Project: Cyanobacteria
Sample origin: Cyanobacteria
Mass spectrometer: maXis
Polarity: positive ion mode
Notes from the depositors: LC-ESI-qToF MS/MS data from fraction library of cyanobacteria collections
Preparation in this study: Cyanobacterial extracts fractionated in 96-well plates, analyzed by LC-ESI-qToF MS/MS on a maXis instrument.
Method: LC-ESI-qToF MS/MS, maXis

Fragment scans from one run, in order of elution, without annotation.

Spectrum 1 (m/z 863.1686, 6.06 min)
strong (>30%): 442.0712 444.0698
medium (5-30%): 443.0750 445.0730 446.0664
weak (<5%): 447.0680 448.0683 448.1002

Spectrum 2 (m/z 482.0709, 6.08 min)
strong (>30%): 480.0479 482.0656
medium (5-30%): 402.0955 404.0897 406.0896 408.0931 412.1153 423.0836 425.1035 441.0742 444.0700 445.0865 446.0705 479.0137

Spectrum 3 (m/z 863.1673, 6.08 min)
strong (>30%): 442.0717 444.0689
medium (5-30%): 443.0744 445.0709 446.0664 447.0669
weak (<5%): 448.0628 448.1139 456.0331

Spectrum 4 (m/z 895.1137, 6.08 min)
strong (>30%): 442.0704 444.0683 474.0178 476.0144 478.0110
medium (5-30%): 443.0739 445.0711 446.0663 475.0200 477.0171 479.0151 480.0088 480.0491
weak (<5%): 494.0381

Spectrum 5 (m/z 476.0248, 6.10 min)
strong (>30%): 474.0191
weak (<5%): 442.0719

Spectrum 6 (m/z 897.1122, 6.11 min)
strong (>30%): 442.0721 444.0704 474.0168 476.0144 478.0114
medium (5-30%): 443.0738 445.0710 446.0681 475.0199 477.0173 479.0177 480.0446
weak (<5%): 447.0712 482.0487

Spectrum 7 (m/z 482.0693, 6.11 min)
strong (>30%): 402.0910 444.0783 479.0173 480.0124 480.0446 482.0716
medium (5-30%): 190.9967 362.0827 404.0886 406.0869 411.0641 442.0726 446.0939 448.1019

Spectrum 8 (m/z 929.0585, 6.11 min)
strong (>30%): 474.0178 476.0139 478.0126
medium (5-30%): 442.0710 475.0222 477.0184 479.0160 480.0464
weak (<5%): 444.0681 481.0553 482.0506 514.0251

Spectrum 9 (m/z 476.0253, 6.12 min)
strong (>30%): 474.0172
weak (<5%): 406.0921 442.0668 444.0817

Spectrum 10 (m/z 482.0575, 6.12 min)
strong (>30%): 444.0736 480.0442
medium (5-30%): 196.0638 402.0916 404.0871 405.0974 406.0909 407.0951 408.0916 446.0877 448.0913 479.0210 479.0355 479.0451

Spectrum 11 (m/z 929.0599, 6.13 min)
strong (>30%): 474.0172 476.0141 478.0136 480.0456
medium (5-30%): 406.0880 442.0733 444.0735 446.0882 475.0176 477.0156 479.0173 482.0421
weak (<5%): 481.0475 483.0585

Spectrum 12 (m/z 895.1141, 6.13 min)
strong (>30%): 442.0680 444.0782 474.0165 475.0186 476.0139 477.0159 478.0175
medium (5-30%): 445.0755 446.0756 448.1045 478.0348 480.0483 492.0475 494.0400

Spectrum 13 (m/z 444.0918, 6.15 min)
strong (>30%): 442.0708
medium (5-30%): 147.1155 163.1156 258.1839 327.1934 366.0880 369.0948 392.9820 402.6597 410.1251 412.0446 412.1431 441.2626 441.7577

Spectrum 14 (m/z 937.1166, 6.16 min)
strong (>30%): 478.0476 480.0451 482.0479
medium (5-30%): 442.0685 444.0806 446.0833 448.0970 476.0111 479.0525 481.0467 483.0526 484.0666 514.0177 516.0211

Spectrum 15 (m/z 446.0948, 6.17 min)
strong (>30%): 444.0882

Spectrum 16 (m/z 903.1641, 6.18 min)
strong (>30%): 444.0832 446.0844 448.0817 478.0488 480.0466 482.0470
medium (5-30%): 442.0708 443.0730 445.0878 447.0857 479.0503 481.0512 483.0493 484.0492

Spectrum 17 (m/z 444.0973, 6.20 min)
strong (>30%): 366.1135 412.1324 424.0886 441.2655 441.3211 441.7681 442.0751 442.3154

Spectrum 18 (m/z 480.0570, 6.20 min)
strong (>30%): 442.0730 444.0707 478.0490
medium (5-30%): 443.0764 445.0732 446.0690 447.0657
weak (<5%): 361.0778 400.0583 402.0564 404.0857 424.1096 460.0614 462.0529

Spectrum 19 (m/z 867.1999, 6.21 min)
strong (>30%): 444.0884 446.0864 448.0838
medium (5-30%): 445.0915 447.0876
weak (<5%): 442.0706 449.0858

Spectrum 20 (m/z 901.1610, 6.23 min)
strong (>30%): 442.0717 444.0842 446.0841 478.0472 480.0450
medium (5-30%): 443.0728 445.0891 447.0878 448.0828 479.0496 481.0475 482.0437 483.0466 484.0467

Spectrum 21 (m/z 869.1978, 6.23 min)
strong (>30%): 444.0876 446.0847 448.0850
medium (5-30%): 412.1415 442.0732 445.0896 447.0856 449.0886 450.1128 478.0464 480.0450
weak (<5%): 414.1384 443.0759 479.0515

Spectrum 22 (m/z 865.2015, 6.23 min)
strong (>30%): 444.0867 446.0849
medium (5-30%): 445.0896 447.0877 448.0825
weak (<5%): 342.2094 416.0088 440.1711 442.0772 443.9966 449.0895 786.2086

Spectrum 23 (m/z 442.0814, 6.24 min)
strong (>30%): 196.0656 366.1151 368.1149
medium (5-30%): 140.0526 141.0294 203.0439 236.0121 268.9338 298.6735 299.1655 396.1220 405.1808 428.0371 440.0556

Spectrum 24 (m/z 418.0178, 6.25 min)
strong (>30%): 416.0110
medium (5-30%): 134.9811 177.1097 191.0916 231.0636 307.0969 337.2293 348.0888 361.6674 363.0729 381.1171 382.0641 384.0591 390.0770

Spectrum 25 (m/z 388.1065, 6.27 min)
strong (>30%): 352.1216 354.1183
medium (5-30%): 353.1236 355.1230
weak (<5%): 386.0623

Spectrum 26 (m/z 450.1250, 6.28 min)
strong (>30%): 370.1098 412.1411 414.1367 448.1188
medium (5-30%): 131.0903 198.0666 351.1212 369.1118 371.1109 372.1087 413.1441 414.0892 416.0883 416.1393

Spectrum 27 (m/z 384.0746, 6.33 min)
strong (>30%): 331.1229 332.1221 352.1212
medium (5-30%): 196.0644 313.1365 314.1317 347.0868 348.0916 349.1043 350.1148 367.0761 368.0796 368.1111 369.1111

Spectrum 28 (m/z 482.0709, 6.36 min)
strong (>30%): 444.0829 446.0839 480.0646
medium (5-30%): 122.0612 155.1008 192.0211 194.0480 317.7805 384.0709 386.0661 400.1010 445.0929 447.0890 448.0822

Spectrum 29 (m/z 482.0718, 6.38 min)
strong (>30%): 444.0862 446.0868 480.0636
medium (5-30%): 445.0914 447.0856 448.0861
weak (<5%): 122.0589 358.0728 384.0676 402.0870 404.0872 405.0682 413.1473 443.0930

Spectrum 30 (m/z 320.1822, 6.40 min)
strong (>30%): 86.9122 92.9146 136.9769 157.0948 215.0417 223.0356 231.1753 247.2079 257.1716 300.0367 303.2294 317.1100 318.2060 318.2309

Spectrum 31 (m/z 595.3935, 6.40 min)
strong (>30%): 298.1917 300.1899
medium (5-30%): 74.8786 201.0463 256.1811 299.1958 375.2052 469.2468 480.0590 509.2719 563.3688 563.8508 569.3082 592.4290

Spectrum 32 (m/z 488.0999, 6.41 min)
strong (>30%): 486.0906
medium (5-30%): 413.1443 414.1426 447.0871 448.0804 448.1168 449.0839 450.1172 451.1215 452.1198 485.0607 485.3363
weak (<5%): 453.1096 460.0150

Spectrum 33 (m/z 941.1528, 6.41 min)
strong (>30%): 444.0860 446.0849 480.0628 482.0613 484.0590
medium (5-30%): 445.0888 447.0859 448.0836 448.1158 481.0665 483.0642 485.0620 486.0896 488.0885

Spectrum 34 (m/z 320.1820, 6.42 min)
strong (>30%): 109.0997 127.0138 131.0838 137.0585 151.1112 157.0920 160.0874 170.9112 190.1720 203.0436 247.2036 260.0393 277.0622 318.1990

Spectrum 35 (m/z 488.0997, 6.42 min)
strong (>30%): 486.0918
medium (5-30%): 448.0814 448.1170 449.0830 450.1153 451.1228 452.1139 485.0635
weak (<5%): 376.1663 412.1384 414.1378 447.0904 485.3406 486.3449

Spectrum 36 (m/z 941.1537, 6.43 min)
strong (>30%): 444.0868 480.0634 482.0609 484.0609
medium (5-30%): 445.0900 446.0847 448.0802 448.1160 450.1140 481.0660 483.0634 484.0883 486.0920 488.0875

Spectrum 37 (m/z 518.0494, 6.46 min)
strong (>30%): 480.0639 481.0670 482.0624 484.0583 516.0397
medium (5-30%): 318.2172 323.7368 422.0370 444.0876 463.0882 483.0676 485.0576 486.0498 487.8135

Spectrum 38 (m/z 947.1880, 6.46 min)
strong (>30%): 482.0615 484.0934 486.0929 488.0913
medium (5-30%): 412.1388 414.1437 446.0841 448.1156 450.1162 451.1109 483.0630 485.0588 485.0935 487.0942

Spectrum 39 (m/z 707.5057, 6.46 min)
strong (>30%): 201.1510 211.2039 315.1727 317.2345 369.2005 370.1610 396.1260 399.0826 413.0750 425.0817 540.2614 592.2440 662.1980 705.4715

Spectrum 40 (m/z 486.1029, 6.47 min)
strong (>30%): 484.0950
medium (5-30%): 376.1718 412.1419 446.0839 447.0813 448.1179 450.1158 452.1157 483.0637
weak (<5%): 133.0866 359.2097 448.0333 449.1189 451.1191

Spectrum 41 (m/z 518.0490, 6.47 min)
strong (>30%): 480.0633 482.0610 484.0578 516.0395
medium (5-30%): 444.0876 446.0828 481.0687 483.0638 485.0609 486.0668
weak (<5%): 157.0527 157.1574 214.0888 384.0651

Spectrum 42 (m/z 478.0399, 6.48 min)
strong (>30%): 475.3055 476.0320
medium (5-30%): 105.0692 175.0051 322.0729 358.0395 398.0600 399.0630 400.0624 402.0668 444.0875 459.0597 475.8072 476.3071

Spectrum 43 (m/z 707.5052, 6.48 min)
strong (>30%): 192.0377 216.1409 221.1401 288.9174 291.1477 313.1782 397.6725 439.0727 470.3029 544.7906 670.9901 682.3955 689.5681 704.2675

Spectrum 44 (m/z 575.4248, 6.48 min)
strong (>30%): 573.3965
medium (5-30%): 99.9854 111.1129 122.0921 149.0244 166.0883 174.0297 188.1031 257.1944 315.2243 345.2389 478.0390 537.9984 564.7785

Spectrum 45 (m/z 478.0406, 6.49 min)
strong (>30%): 476.0353
medium (5-30%): 398.0610 400.0599 402.0580 444.0875 475.3075 475.8095
weak (<5%): 362.0809 364.0841 446.0861 459.0562 476.3123

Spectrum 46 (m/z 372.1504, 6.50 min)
strong (>30%): 160.0866 162.0869 162.1068 198.0629 275.1196 370.1411
medium (5-30%): 164.1035 196.0645 239.1569 290.1234 292.1470 329.1371 332.1418 334.1525

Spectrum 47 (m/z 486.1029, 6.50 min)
strong (>30%): 384.0605 484.0563
medium (5-30%): 139.0864 303.1760 406.1115 414.1430 446.0897 447.0921 448.0884 449.1293 450.1145 452.0232 453.2974 483.0767

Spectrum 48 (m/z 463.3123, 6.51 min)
strong (>30%): 143.0448 160.0884 194.0498 196.0652 238.0608 239.0647 369.0175 371.0103 371.0491 428.0542 430.0523 430.0867 432.0867 434.0813

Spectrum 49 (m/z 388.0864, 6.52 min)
strong (>30%): 386.0826
medium (5-30%): 163.9818 195.1108 290.0320 302.1236 347.0465 352.1282 353.8834 354.1336 354.7075 355.1357 368.0626 368.0893 386.2330

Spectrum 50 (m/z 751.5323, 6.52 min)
strong (>30%): 386.0817 388.0797
medium (5-30%): 226.9487 343.7878 386.2741 387.0812 389.0845 390.0763 391.0846 392.1119 709.3925 732.1858 747.5731 749.5557

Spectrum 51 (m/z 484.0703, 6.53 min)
strong (>30%): 446.0851 482.0621
medium (5-30%): 151.0114 208.1093 387.0873 404.0675 408.1035 410.1096 444.0889 445.0956 447.0983 448.0793 465.3747 481.0329

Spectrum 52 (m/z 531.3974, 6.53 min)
strong (>30%): 184.0880 192.0850 192.1070 248.1253 257.1917 276.1926 292.0318 403.1788 423.0263 430.1695 456.0578 457.0444 497.3057 529.3741

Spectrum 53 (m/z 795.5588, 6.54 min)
strong (>30%): 115.8602 204.1162 275.9677 339.1103 363.2571 392.0831 400.0657 426.0462 428.0659 431.2306 432.1447 432.1779 434.1682 461.0741

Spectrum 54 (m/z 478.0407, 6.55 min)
strong (>30%): 476.0347
medium (5-30%): 400.0569 410.1119 442.0628 444.0885 446.0872 475.3092 475.8080 476.3088
weak (<5%): 127.0747 212.1453 408.1103 445.0867 457.0711

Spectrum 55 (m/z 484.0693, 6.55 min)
strong (>30%): 482.0612
medium (5-30%): 388.0793 444.0923 445.0857 446.0848 447.0832 448.0838 481.0676
weak (<5%): 386.0770 387.0879 409.1194 410.1097 466.3763 480.0635

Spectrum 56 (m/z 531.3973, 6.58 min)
strong (>30%): 529.3686
medium (5-30%): 144.0759 177.1153 178.0249 257.2137 260.2133 368.0661 414.0631 415.1532 425.0206 450.0399 497.3132 497.8246 505.3089

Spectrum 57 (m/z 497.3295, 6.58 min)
strong (>30%): 198.0613 199.1240 240.0471 243.1499 362.9275 386.0755 395.2187 395.7288 406.2316 406.2591 464.0312 466.0406 486.3292 494.8385

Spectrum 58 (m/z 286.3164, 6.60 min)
strong (>30%): 98.1057 143.0480 143.1004 155.0810 179.1312 181.1507 195.0224 209.0690 213.0098 221.0194 266.2513 274.9135 284.2949 284.3316

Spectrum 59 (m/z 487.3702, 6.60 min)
strong (>30%): 446.0796 447.0857 448.0807 449.0857 484.0597 485.0637 485.3419
medium (5-30%): 386.0857 388.0796 391.0700 426.0754 450.0864 451.0781 461.2784

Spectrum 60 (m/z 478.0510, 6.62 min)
strong (>30%): 444.0874 446.0859
medium (5-30%): 445.0902 475.3067 475.8073 476.0317 476.3072 478.0452

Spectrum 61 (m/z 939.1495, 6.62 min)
strong (>30%): 444.0883 446.0857 478.0454 480.0607 482.0600 484.0585
medium (5-30%): 445.0901 447.0865 448.0829 479.0498 481.0622 483.0648 485.0567 486.0569

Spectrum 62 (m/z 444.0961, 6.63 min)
strong (>30%): 194.0511 324.0973 351.2086 363.1338 364.1028 366.1013 368.1332 406.2129 412.0324 441.2733 441.3195 441.3768 442.0748 442.1917

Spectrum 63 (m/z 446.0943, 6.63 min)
strong (>30%): 443.3346 444.3395
medium (5-30%): 177.1071 332.1523 366.0986 368.1320 369.1360 370.1306 371.1381 412.0483 444.0864 444.1604 444.1899 446.0883

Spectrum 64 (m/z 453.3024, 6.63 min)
strong (>30%): 191.0028 424.0393
medium (5-30%): 113.0176 127.0316 139.0311 156.0581 175.0066 190.0186 193.1021 232.0294 351.2034 422.0277 425.0375 426.0573

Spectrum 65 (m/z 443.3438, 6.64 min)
strong (>30%): 154.0788 221.1407 364.1006 366.1016 368.1278 375.2082 406.2112 408.2062 414.0505 417.2601 424.0921 428.2760 441.3197 441.7712

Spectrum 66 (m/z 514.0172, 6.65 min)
strong (>30%): 476.0321 478.0310 479.0336 480.0243 512.0087
medium (5-30%): 201.0127 438.1095 442.0885 442.1262 461.0473 477.0398 480.7226 481.0435 512.2444

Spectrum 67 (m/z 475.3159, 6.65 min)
strong (>30%): 444.0862 473.3534
medium (5-30%): 141.0270 176.9217 196.0520 197.1683 211.0245 254.1444 303.0298 373.2207 458.0544 459.0726 459.5512 464.8187

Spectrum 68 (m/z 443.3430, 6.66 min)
strong (>30%): 368.1290 409.7717 441.3156
medium (5-30%): 144.0755 330.1385 364.0988 366.0997 386.1832 388.1295 406.2136 409.2678 414.0519 440.3202 441.7678

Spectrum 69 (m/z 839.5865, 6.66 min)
strong (>30%): 353.1580 377.2207 389.1370 391.1321 444.0879 446.0860 478.0461 479.0508 480.0666 482.0571
medium (5-30%): 117.0928 159.0467 330.1060 431.0935

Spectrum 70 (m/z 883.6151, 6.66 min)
strong (>30%): 353.1602 389.1381 391.1356 392.1421 424.9053 462.0863 478.0321 480.0390 480.0690 481.0342 482.0657 512.0130 514.0081 516.0081

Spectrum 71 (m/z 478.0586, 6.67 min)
strong (>30%): 444.0875 446.0846
medium (5-30%): 445.0915 475.3050 475.8073
weak (<5%): 476.3092

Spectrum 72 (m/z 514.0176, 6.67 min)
strong (>30%): 476.0345 478.0303 480.0247 512.0084
medium (5-30%): 425.0936 444.1033 458.0754 465.2960 477.0333 479.0331 481.0272 481.0676 482.0269 495.2701

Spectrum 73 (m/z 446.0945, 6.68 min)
strong (>30%): 443.3336 444.3369
medium (5-30%): 368.1273 370.1273 409.2579 444.0924
weak (<5%): 131.0925 157.1073 169.0871 207.0449 328.1164 366.0932 381.6827 382.9942

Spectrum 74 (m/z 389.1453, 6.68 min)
strong (>30%): 353.1610 354.1339
medium (5-30%): 110.0351 137.0166 162.9772 177.9582 195.1250 221.1404 331.7422 355.1562 356.1366 371.2240 387.0840 387.2520

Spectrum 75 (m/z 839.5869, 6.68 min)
strong (>30%): 353.1525 389.1348 390.1417 444.0863 474.1443 478.0508 479.0544 480.0545 482.0589
medium (5-30%): 239.0886 348.9166 356.2787 359.2262 834.6956

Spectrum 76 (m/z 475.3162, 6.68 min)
strong (>30%): 444.0855 473.3432
medium (5-30%): 97.1008 221.1434 232.1357 242.9229 272.9434 373.2188 443.2984 458.0477 459.0620 464.3109 472.3029 472.8045

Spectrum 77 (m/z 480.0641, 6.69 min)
strong (>30%): 444.0883 446.0848 478.0488
medium (5-30%): 445.0916 447.0872 448.0832
weak (<5%): 465.3776 466.3820

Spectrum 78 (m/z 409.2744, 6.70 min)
strong (>30%): 141.0363 177.1118 188.1000 199.0702 221.1363 249.1161 309.1368 318.1918 330.2322 331.1479 369.1139 406.1058 406.2599 407.1103

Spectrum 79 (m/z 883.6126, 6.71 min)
strong (>30%): 386.0889 389.1363 391.1368 410.1212 444.0864 446.0872 476.0259 478.0368 480.0478 482.0572 483.0463 484.0659 486.0779 518.0356

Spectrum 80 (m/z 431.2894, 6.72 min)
strong (>30%): 124.0864 146.0917 177.1130 199.1208 261.9332 325.9785 329.1847 340.1945 371.1110 420.2953 428.7691 429.0493 429.0894 429.3172

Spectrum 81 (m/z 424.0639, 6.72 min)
strong (>30%): 386.0810 387.0840 388.0792 390.0759 422.0595
medium (5-30%): 157.0387 240.1484 288.9222 289.8922 333.0595 335.0616 344.0820 389.0836 390.1068

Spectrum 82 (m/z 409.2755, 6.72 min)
strong (>30%): 406.0713 406.1080 407.0747 407.1130
medium (5-30%): 177.1154 198.0656 200.0602 334.1537 349.1249 366.0999 371.1302 377.9979 406.2553 406.7639

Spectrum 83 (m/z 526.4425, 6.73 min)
strong (>30%): 102.0677 165.0995 169.1000 221.1375 268.0043 271.2670 327.2054 426.0504 439.2432 460.0178 492.0245 505.8096 509.4061 510.4069

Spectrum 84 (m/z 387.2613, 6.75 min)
strong (>30%): 125.0144 155.1008 175.0077 177.1104 232.1390 308.1058 334.1767 341.0387 351.1860 371.1496 376.2259 376.7213 384.2506 385.2927

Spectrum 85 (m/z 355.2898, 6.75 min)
strong (>30%): 174.9919 353.2680
medium (5-30%): 125.0922 205.1621 247.8897 252.1001 254.2154 289.2184 291.1962 303.1928 326.1189 335.1952 337.2863 351.7107

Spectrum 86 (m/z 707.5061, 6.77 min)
strong (>30%): 202.1340 242.0672 270.3197 302.2063 305.1741 311.2532 387.2078 404.0620 406.1018 407.1131 408.1217 429.1073 689.4983 703.5421

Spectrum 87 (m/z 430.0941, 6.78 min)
strong (>30%): 392.1088 428.0860
medium (5-30%): 160.0921 320.1607 354.1365 355.1401 356.1345 390.1120 391.1131 393.1129 394.1072 396.1067 427.0622 427.0973

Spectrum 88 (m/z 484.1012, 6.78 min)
strong (>30%): 160.0890 404.0655 404.1028 406.1055 408.1001 447.1053 450.0967 465.3752 482.0677
medium (5-30%): 169.0428 198.0647 418.0192 446.0971 448.0977

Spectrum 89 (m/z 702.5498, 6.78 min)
strong (>30%): 177.1044 300.2163 301.1417 302.2102 307.1835 309.1960 385.1974 453.0897 466.5712 561.2399 685.5128 686.5200 687.5157 699.3160

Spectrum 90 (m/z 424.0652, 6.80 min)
strong (>30%): 386.0789 388.0780 389.0796 390.1116 392.1102 422.0185 422.0580
medium (5-30%): 160.0866 318.1598 349.0902 354.1321 387.2508 391.0812 391.1171

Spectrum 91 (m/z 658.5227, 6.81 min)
strong (>30%): 133.0837 147.1178 153.0571 177.1126 315.3148 354.1545 404.0942 459.2759 638.3782 641.4833 642.4671 654.4255 655.2943 655.3607
